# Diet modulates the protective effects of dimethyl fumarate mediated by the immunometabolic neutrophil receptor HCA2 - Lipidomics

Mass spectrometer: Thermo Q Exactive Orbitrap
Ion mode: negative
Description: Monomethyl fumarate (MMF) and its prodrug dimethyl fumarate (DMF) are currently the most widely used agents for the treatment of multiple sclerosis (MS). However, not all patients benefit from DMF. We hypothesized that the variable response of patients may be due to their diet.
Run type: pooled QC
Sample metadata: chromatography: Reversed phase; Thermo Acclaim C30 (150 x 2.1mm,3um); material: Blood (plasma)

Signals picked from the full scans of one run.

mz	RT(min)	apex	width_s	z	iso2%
942.5688	12.70	6.3e5	13	-	-
871.6225	12.70	4.8e5	40	1	-
939.6099	12.70	2.4e5	19	-	-
1078.5459	12.70	2.2e5	12	-	-
1917.1741	12.70	1.2e5	19	1	-
2242.4745	12.75	8.0e5	12	1	88
1662.1867	12.75	6.5e5	16	1	46
794.5328	12.75	3.8e5	14	1	-
1438.8830	12.75	3.2e5	12	-	-
1730.1749	12.75	3.1e5	12	1	-
1143.7454	12.75	2.9e5	16	2	-
927.6107	12.75	2.8e5	33	-	-
756.5931	12.75	2.7e5	20	-	-
864.6109	12.75	2.6e5	12	-	-
2310.4628	12.75	2.6e5	13	1	100
1584.9371	12.75	2.2e5	14	-	-
1782.2039	12.75	2.1e5	9	-	-
1659.2257	12.75	1.8e5	20	1	-
1850.1838	12.75	1.6e5	13	-	-
740.5268	12.75	1.5e5	12	-	-
1672.2255	12.75	1.2e5	26	-	-
798.6013	12.81	5.5e5	20	-	-
820.5499	12.81	4.9e5	17	1	-
1514.1507	12.81	4.6e5	17	1	-
1714.2156	12.81	3.9e5	10	-	-
1591.2389	12.81	3.4e5	16	1	46
756.5565	12.81	3.1e5	14	-	-
962.5691	12.81	2.6e5	23	1	-
1537.5463	12.81	2.6e5	16	2	-
1617.2574	12.81	2.5e5	16	-	-
1604.2193	12.81	2.0e5	14	-	-
1716.2256	12.81	1.6e5	14	-	-
1540.1688	12.86	7.5e5	14	1	52
2543.7853	12.86	6.8e5	21	1	-
914.6129	12.86	5.8e5	30	-	-
773.5335	12.86	4.9e5	18	1	-
794.5706	12.86	4.8e5	14	-	-
876.6355	12.86	4.7e5	21	1	-
1610.1834	12.86	4.7e5	18	1	65
1486.9026	12.86	3.6e5	11	-	-
2434.8366	12.86	3.5e5	18	1	-
894.6194	12.86	3.3e5	18	1	-
1634.2373	12.86	3.0e5	18	1	50
1678.1705	12.86	2.3e5	23	1	82
1705.1896	12.86	2.2e5	23	1	-
1637.1977	12.86	2.0e5	21	1	-
2430.8671	12.93	7.3e5	14	1	-
778.5776	12.93	6.1e5	26	1	-
849.5952	12.93	6.1e5	26	1	-
2498.8485	12.93	5.1e5	17	1	-
869.6760	12.93	4.1e5	14	1	-
2611.7701	12.93	3.5e5	23	1	-
2566.8377	12.93	3.3e5	17	1	-
1667.3256	12.93	3.0e5	11	-	-
1702.2205	12.93	2.3e5	17	1	64
1251.7911	12.93	1.9e5	14	-	-
1633.2243	12.93	1.8e5	21	-	-
946.5888	12.93	1.7e5	18	-	-
2454.9160	12.93	1.5e5	14	-	-
937.6610	12.93	1.5e5	16	-	-
1132.6081	12.93	1.4e5	20	-	-
2558.7940	12.93	1.2e5	14	-	-
1818.1590	12.93	1.2e5	20	-	-
2492.7981	12.93	1.2e5	14	-	-
1750.1691	12.93	1.0e5	17	1	-
1080.7878	12.93	1.0e5	20	-	-
916.5745	12.93	1.0e5	54	-	-
2627.7810	12.93	1.0e5	20	-	-
1701.2162	12.93	8.5e4	23	-	-
1779.2448	12.99	6.6e5	20	1	60
1847.2283	12.99	4.3e5	16	1	47
978.5427	12.99	3.8e5	14	1	-
836.5821	12.99	3.6e5	30	1	-
2679.7536	12.99	2.3e5	23	1	106
1046.5261	12.99	2.1e5	30	-	-
1839.1938	12.99	1.7e5	30	-	-
2634.8159	12.99	1.7e5	17	1	-
845.6347	12.99	1.5e5	12	-	-
1770.2082	12.99	1.5e5	26	-	-
1841.1757	12.99	1.5e5	23	-	-
2615.7851	12.99	1.5e5	17	-	-
1746.1573	12.99	1.5e5	23	1	97
840.5750	12.99	1.4e5	27	-	-
1886.1461	12.99	1.2e5	21	-	-
2703.8108	12.99	1.2e5	16	-	-
1892.1621	13.04	5.8e5	20	1	57
982.5984	13.04	2.9e5	33	1	-
917.5861	13.04	1.7e5	36	-	-
1773.1770	13.04	1.7e5	27	-	-
1030.5557	13.04	1.6e5	27	-	-
2749.7535	13.04	1.2e5	12	-	-
913.6196	13.04	1.0e5	19	-	-
829.5838	13.04	7.0e4	31	-	-
1014.5768	13.04	6.6e4	13	-	-
908.6398	13.09	5.9e5	19	1	17
1960.1474	13.09	3.9e5	16	1	48
890.5685	13.09	3.9e5	33	1	49
1059.6233	13.09	3.8e5	23	1	18
958.5569	13.09	3.2e5	30	1	40
1127.6103	13.09	2.7e5	19	1	-
